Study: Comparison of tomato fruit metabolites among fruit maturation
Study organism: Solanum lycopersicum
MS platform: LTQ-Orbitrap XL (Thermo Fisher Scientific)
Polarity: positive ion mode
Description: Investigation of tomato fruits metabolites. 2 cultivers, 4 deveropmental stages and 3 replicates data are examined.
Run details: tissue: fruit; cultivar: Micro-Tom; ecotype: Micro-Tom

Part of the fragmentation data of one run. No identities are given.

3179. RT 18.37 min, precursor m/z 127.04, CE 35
103.03 [100%]

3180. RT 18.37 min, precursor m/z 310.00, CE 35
267.63 [2%] | 281.71 [1%] | 291.94 [1%] | 309.68 [100%]

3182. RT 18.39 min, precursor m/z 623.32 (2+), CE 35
188.70 [3%] | 194.84 [1%] | 254.12 [2%] | 254.78 [2%] | 294.95 [2%] | 325.87 [1%] | 411.86 [2%] | 416.01 [1%] | 425.90 [2%] | 435.87 [2%] | 456.10 [2%] | 456.89 [1%] | 497.25 [2%] | 541.48 [1%] | 542.64 [4%] | 578.75 [3%] | 592.15 [1%] | 592.93 [1%] | 605.02 [1%] | 606.11 [10%] | 610.28 [4%] | 610.96 [2%] | 614.12 [1%] | 622.99 [100%] | 755.20 [1%] | 772.11 [11%] | 773.35 [9%] | 876.29 [1%]

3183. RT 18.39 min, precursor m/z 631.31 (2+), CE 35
294.77 [12%] | 456.07 [18%] | 456.70 [10%] | 474.75 [6%] | 540.77 [7%] | 565.49 [7%] | 596.05 [5%] | 607.95 [10%] | 612.98 [7%] | 621.95 [8%] | 625.86 [12%] | 630.95 [32%] | 752.07 [5%] | 770.18 [14%] | 787.39 [10%] | 788.02 [100%]

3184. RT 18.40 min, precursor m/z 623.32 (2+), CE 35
294.70 [14%] | 324.81 [6%] | 456.07 [9%] | 456.72 [12%] | 457.48 [6%] | 533.19 [6%] | 606.05 [7%] | 610.08 [13%] | 611.10 [17%] | 614.21 [17%] | 623.07 [7%] | 625.15 [7%] | 755.20 [11%] | 772.13 [43%] | 773.10 [100%]

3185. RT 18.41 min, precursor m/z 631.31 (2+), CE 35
294.64 [17%] | 324.83 [7%] | 356.96 [6%] | 434.68 [15%] | 452.18 [10%] | 456.51 [21%] | 457.54 [6%] | 485.58 [9%] | 550.78 [7%] | 551.42 [9%] | 556.34 [13%] | 565.52 [8%] | 566.35 [8%] | 571.99 [5%] | 609.03 [6%] | 613.88 [10%] | 614.51 [6%] | 622.17 [17%] | 623.77 [5%] | 626.10 [22%] | 627.06 [10%] | 632.94 [22%] | 753.32 [6%] | 754.13 [7%] | 770.19 [5%] | 771.05 [14%] | 788.22 [68%] | 789.09 [100%]

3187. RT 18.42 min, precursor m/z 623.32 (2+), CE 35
254.02 [2%] | 254.96 [2%] | 294.67 [3%] | 324.79 [2%] | 411.73 [2%] | 456.44 [3%] | 486.53 [4%] | 532.21 [2%] | 588.93 [2%] | 591.46 [5%] | 605.93 [5%] | 611.21 [7%] | 613.77 [4%] | 623.02 [100%] | 772.07 [37%] | 773.15 [14%]

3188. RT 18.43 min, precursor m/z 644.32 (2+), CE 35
294.70 [17%] | 324.74 [5%] | 456.25 [19%] | 471.93 [5%] | 482.94 [6%] | 553.55 [9%] | 554.32 [7%] | 625.99 [6%] | 626.90 [8%] | 634.05 [8%] | 635.04 [5%] | 644.05 [12%] | 813.84 [100%] | 814.98 [38%]

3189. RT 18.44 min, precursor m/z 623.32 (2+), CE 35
294.70 [14%] | 324.63 [6%] | 456.36 [24%] | 457.53 [7%] | 533.38 [11%] | 605.99 [8%] | 610.02 [10%] | 611.05 [17%] | 614.28 [22%] | 623.16 [12%] | 754.18 [8%] | 755.15 [12%] | 772.09 [49%] | 773.16 [100%]

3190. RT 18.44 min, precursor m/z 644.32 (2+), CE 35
294.68 [18%] | 324.67 [6%] | 412.10 [10%] | 412.98 [5%] | 456.42 [25%] | 457.62 [6%] | 471.99 [8%] | 472.99 [7%] | 553.47 [4%] | 554.21 [13%] | 633.94 [5%] | 635.63 [4%] | 643.99 [7%] | 813.76 [95%] | 814.84 [100%]

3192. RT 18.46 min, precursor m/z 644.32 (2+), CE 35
294.56 [17%] | 324.55 [4%] | 411.95 [7%] | 456.53 [12%] | 471.89 [6%] | 482.75 [10%] | 553.80 [9%] | 625.88 [10%] | 634.57 [5%] | 644.11 [14%] | 813.35 [16%] | 814.01 [100%] | 815.11 [16%]

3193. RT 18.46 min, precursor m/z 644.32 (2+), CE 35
294.65 [19%] | 324.59 [8%] | 412.03 [7%] | 455.79 [8%] | 456.48 [17%] | 457.42 [7%] | 472.02 [13%] | 482.87 [5%] | 553.64 [11%] | 554.46 [7%] | 634.73 [5%] | 635.47 [4%] | 643.99 [7%] | 813.25 [21%] | 813.90 [100%] | 814.91 [100%]

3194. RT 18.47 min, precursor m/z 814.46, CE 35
574.13 [14%] | 633.89 [100%]

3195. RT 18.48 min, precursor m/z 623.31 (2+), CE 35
188.69 [1%] | 253.98 [1%] | 324.67 [2%] | 375.70 [1%] | 412.18 [1%] | 416.72 [1%] | 435.83 [3%] | 456.68 [2%] | 466.30 [2%] | 467.03 [1%] | 493.58 [2%] | 517.22 [1%] | 532.75 [2%] | 542.55 [4%] | 567.10 [2%] | 586.64 [2%] | 588.21 [1%] | 592.15 [1%] | 605.40 [3%] | 606.15 [2%] | 623.00 [100%] | 752.16 [1%] | 753.12 [2%] | 754.10 [2%] | 755.17 [2%] | 772.11 [19%] | 773.06 [6%] | 921.09 [1%]

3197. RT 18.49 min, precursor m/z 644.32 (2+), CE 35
294.61 [17%] | 324.56 [5%] | 411.99 [8%] | 455.69 [5%] | 456.61 [17%] | 471.86 [9%] | 553.64 [12%] | 634.69 [4%] | 644.01 [5%] | 813.16 [18%] | 813.91 [100%] | 814.91 [17%]

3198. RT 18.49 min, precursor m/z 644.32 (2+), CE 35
294.64 [15%] | 324.60 [7%] | 412.07 [8%] | 456.47 [23%] | 457.50 [5%] | 471.85 [8%] | 473.05 [4%] | 553.84 [8%] | 554.45 [6%] | 813.85 [100%] | 814.83 [79%]

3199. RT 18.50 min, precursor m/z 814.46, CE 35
574.07 [15%] | 633.88 [100%]

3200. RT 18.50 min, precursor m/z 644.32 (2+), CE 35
294.68 [7%] | 412.04 [5%] | 456.54 [13%] | 471.95 [7%] | 554.26 [8%] | 599.94 [5%] | 635.06 [5%] | 813.75 [57%] | 814.85 [100%] | 815.90 [16%]

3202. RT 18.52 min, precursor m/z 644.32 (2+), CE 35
294.66 [13%] | 324.55 [8%] | 412.02 [7%] | 456.40 [19%] | 471.94 [8%] | 553.28 [5%] | 813.23 [16%] | 813.87 [100%] | 814.81 [12%]

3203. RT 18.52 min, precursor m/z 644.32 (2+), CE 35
294.69 [16%] | 324.74 [6%] | 412.09 [8%] | 456.56 [22%] | 471.91 [6%] | 472.98 [4%] | 554.09 [12%] | 635.16 [5%] | 813.11 [7%] | 813.82 [87%] | 814.86 [100%]

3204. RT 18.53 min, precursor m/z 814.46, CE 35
574.08 [13%] | 633.90 [100%]

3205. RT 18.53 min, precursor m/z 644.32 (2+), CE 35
294.58 [12%] | 324.69 [5%] | 412.14 [4%] | 413.02 [6%] | 455.35 [4%] | 456.41 [11%] | 471.87 [6%] | 473.04 [6%] | 482.82 [6%] | 553.78 [5%] | 554.68 [4%] | 584.94 [6%] | 600.24 [21%] | 635.12 [10%] | 790.05 [13%] | 813.30 [12%] | 814.09 [51%] | 814.97 [100%] | 816.05 [19%] | 1090.27 [4%]

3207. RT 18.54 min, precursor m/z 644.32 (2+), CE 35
294.63 [17%] | 324.70 [8%] | 412.12 [6%] | 456.30 [20%] | 471.93 [9%] | 553.50 [11%] | 554.37 [5%] | 813.33 [21%] | 813.94 [100%] | 814.83 [19%]

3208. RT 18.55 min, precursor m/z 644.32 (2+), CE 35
294.66 [16%] | 324.70 [6%] | 411.96 [9%] | 413.10 [4%] | 456.46 [20%] | 457.42 [8%] | 472.07 [11%] | 553.54 [5%] | 554.22 [10%] | 635.42 [5%] | 813.03 [4%] | 813.80 [96%] | 814.86 [100%]

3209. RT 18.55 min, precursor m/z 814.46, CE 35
574.04 [13%] | 633.86 [100%]

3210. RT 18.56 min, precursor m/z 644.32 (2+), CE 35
294.66 [9%] | 412.03 [5%] | 456.58 [11%] | 457.53 [4%] | 471.93 [5%] | 473.10 [6%] | 553.71 [4%] | 554.46 [6%] | 600.02 [9%] | 633.88 [4%] | 635.03 [4%] | 790.12 [10%] | 813.81 [52%] | 814.84 [100%] | 816.02 [16%]

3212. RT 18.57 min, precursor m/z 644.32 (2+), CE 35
294.74 [12%] | 324.66 [5%] | 411.94 [7%] | 456.33 [11%] | 472.08 [6%] | 553.62 [11%] | 633.88 [5%] | 813.85 [100%] | 814.92 [11%]

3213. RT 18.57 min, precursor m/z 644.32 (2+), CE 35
294.66 [18%] | 324.56 [6%] | 412.06 [6%] | 455.83 [5%] | 456.54 [20%] | 457.58 [6%] | 471.92 [7%] | 473.11 [5%] | 554.12 [12%] | 634.08 [4%] | 813.22 [9%] | 813.89 [90%] | 814.88 [100%]

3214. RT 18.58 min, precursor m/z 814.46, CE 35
574.12 [15%] | 633.91 [100%]

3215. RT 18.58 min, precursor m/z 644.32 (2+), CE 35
294.62 [7%] | 324.69 [6%] | 456.46 [12%] | 457.35 [6%] | 471.75 [8%] | 472.76 [5%] | 553.78 [8%] | 554.66 [6%] | 559.52 [4%] | 599.78 [10%] | 635.05 [7%] | 789.95 [9%] | 813.78 [48%] | 814.84 [100%] | 815.93 [15%]

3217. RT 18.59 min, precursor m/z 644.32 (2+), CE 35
294.59 [11%] | 324.44 [4%] | 412.02 [7%] | 456.07 [5%] | 456.71 [8%] | 471.97 [5%] | 813.82 [100%] | 814.94 [12%]

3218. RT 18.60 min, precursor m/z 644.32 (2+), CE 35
294.63 [17%] | 324.68 [5%] | 412.05 [7%] | 413.06 [4%] | 456.45 [21%] | 457.47 [5%] | 471.91 [10%] | 472.97 [4%] | 554.02 [9%] | 635.05 [5%] | 813.80 [100%] | 814.91 [93%]

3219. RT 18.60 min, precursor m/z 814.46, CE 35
574.08 [16%] | 633.28 [10%] | 633.90 [100%]

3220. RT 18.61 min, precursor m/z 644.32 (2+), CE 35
294.68 [11%] | 413.18 [7%] | 456.31 [18%] | 457.49 [6%] | 471.83 [6%] | 472.93 [7%] | 554.31 [6%] | 555.15 [5%] | 599.98 [10%] | 790.03 [9%] | 813.83 [50%] | 814.85 [100%] | 816.05 [25%]

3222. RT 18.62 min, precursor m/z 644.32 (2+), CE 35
294.66 [14%] | 324.64 [8%] | 411.94 [5%] | 456.45 [14%] | 554.07 [6%] | 813.90 [100%] | 815.14 [10%]

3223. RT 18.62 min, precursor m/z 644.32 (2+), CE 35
294.59 [19%] | 324.61 [9%] | 412.03 [7%] | 456.41 [27%] | 457.39 [5%] | 471.92 [12%] | 473.08 [8%] | 554.03 [17%] | 634.97 [6%] | 813.28 [23%] | 813.92 [97%] | 814.83 [100%]

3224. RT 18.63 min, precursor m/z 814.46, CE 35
574.07 [15%] | 633.90 [100%]

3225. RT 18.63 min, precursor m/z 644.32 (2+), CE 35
294.77 [11%] | 411.99 [5%] | 456.27 [11%] | 457.09 [10%] | 457.93 [4%] | 471.97 [8%] | 473.14 [9%] | 482.85 [4%] | 554.06 [7%] | 600.03 [5%] | 604.50 [7%] | 635.20 [6%] | 813.79 [50%] | 814.89 [100%] | 816.12 [10%]

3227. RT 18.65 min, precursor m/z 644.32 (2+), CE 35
294.65 [10%] | 324.55 [5%] | 412.13 [7%] | 455.89 [6%] | 456.63 [10%] | 471.95 [5%] | 553.84 [6%] | 813.86 [100%] | 815.04 [6%]

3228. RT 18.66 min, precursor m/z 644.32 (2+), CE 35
294.61 [15%] | 295.64 [5%] | 324.51 [5%] | 412.01 [7%] | 456.42 [21%] | 471.95 [7%] | 472.98 [5%] | 553.83 [9%] | 554.59 [4%] | 633.88 [4%] | 635.11 [7%] | 813.07 [5%] | 813.86 [100%] | 814.85 [73%]

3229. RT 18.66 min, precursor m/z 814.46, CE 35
574.04 [15%] | 633.85 [100%]

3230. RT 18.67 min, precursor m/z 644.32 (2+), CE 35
294.66 [13%] | 295.70 [6%] | 324.75 [6%] | 412.93 [5%] | 456.48 [14%] | 457.57 [8%] | 471.94 [6%] | 473.05 [6%] | 482.92 [8%] | 554.47 [5%] | 599.90 [5%] | 626.74 [7%] | 635.83 [5%] | 789.97 [5%] | 813.75 [49%] | 814.86 [100%] | 815.75 [29%]

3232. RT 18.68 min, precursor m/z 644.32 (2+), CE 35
294.69 [9%] | 324.70 [4%] | 411.96 [4%] | 456.52 [17%] | 472.00 [7%] | 553.68 [6%] | 626.09 [4%] | 634.95 [5%] | 643.95 [11%] | 813.82 [100%] | 815.03 [16%]

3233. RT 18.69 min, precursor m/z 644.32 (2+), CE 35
294.65 [18%] | 295.62 [5%] | 324.61 [10%] | 411.95 [7%] | 456.47 [22%] | 457.60 [7%] | 472.02 [6%] | 472.98 [7%] | 554.28 [8%] | 618.57 [4%] | 635.18 [8%] | 643.95 [7%] | 813.23 [12%] | 813.87 [88%] | 814.87 [100%]

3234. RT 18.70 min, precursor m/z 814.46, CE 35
574.12 [14%] | 633.91 [100%]

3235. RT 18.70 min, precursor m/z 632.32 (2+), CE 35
324.69 [5%] | 454.83 [6%] | 456.51 [19%] | 457.49 [4%] | 538.76 [6%] | 541.48 [5%] | 542.15 [26%] | 548.59 [4%] | 551.01 [11%] | 556.69 [10%] | 568.59 [5%] | 573.23 [8%] | 605.35 [5%] | 610.16 [31%] | 614.07 [16%] | 617.83 [6%] | 619.01 [13%] | 623.62 [10%] | 624.60 [5%] | 626.63 [17%] | 628.06 [46%] | 632.15 [71%] | 719.26 [4%] | 754.26 [9%] | 755.09 [9%] | 773.20 [15%] | 789.90 [100%] | 790.87 [50%]

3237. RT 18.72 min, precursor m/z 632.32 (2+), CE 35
294.73 [14%] | 456.49 [17%] | 457.49 [5%] | 460.90 [6%] | 532.48 [5%] | 541.86 [12%] | 591.86 [6%] | 610.13 [17%] | 611.03 [6%] | 622.66 [8%] | 623.35 [11%] | 628.12 [7%] | 632.14 [7%] | 754.19 [7%] | 772.05 [13%] | 772.96 [13%] | 789.89 [100%] | 790.96 [75%]

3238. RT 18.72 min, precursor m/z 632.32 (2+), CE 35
294.71 [15%] | 324.68 [6%] | 456.50 [25%] | 457.54 [7%] | 541.64 [9%] | 542.49 [6%] | 557.17 [4%] | 610.07 [16%] | 611.01 [18%] | 623.15 [18%] | 624.28 [6%] | 627.87 [19%] | 628.63 [6%] | 632.30 [5%] | 754.32 [7%] | 755.32 [6%] | 772.06 [11%] | 773.19 [17%] | 789.97 [100%] | 790.99 [93%]

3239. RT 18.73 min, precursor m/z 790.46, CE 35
772.11 [100%]

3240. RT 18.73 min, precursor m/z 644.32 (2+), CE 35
294.78 [14%] | 324.71 [5%] | 456.04 [9%] | 456.70 [13%] | 554.02 [9%] | 577.50 [4%] | 626.06 [8%] | 634.64 [16%] | 643.96 [22%] | 813.83 [100%]

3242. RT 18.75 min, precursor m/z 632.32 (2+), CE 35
294.78 [9%] | 456.36 [19%] | 541.75 [6%] | 610.05 [15%] | 622.89 [16%] | 627.83 [8%] | 754.02 [5%] | 771.97 [7%] | 789.87 [100%] | 791.02 [13%]
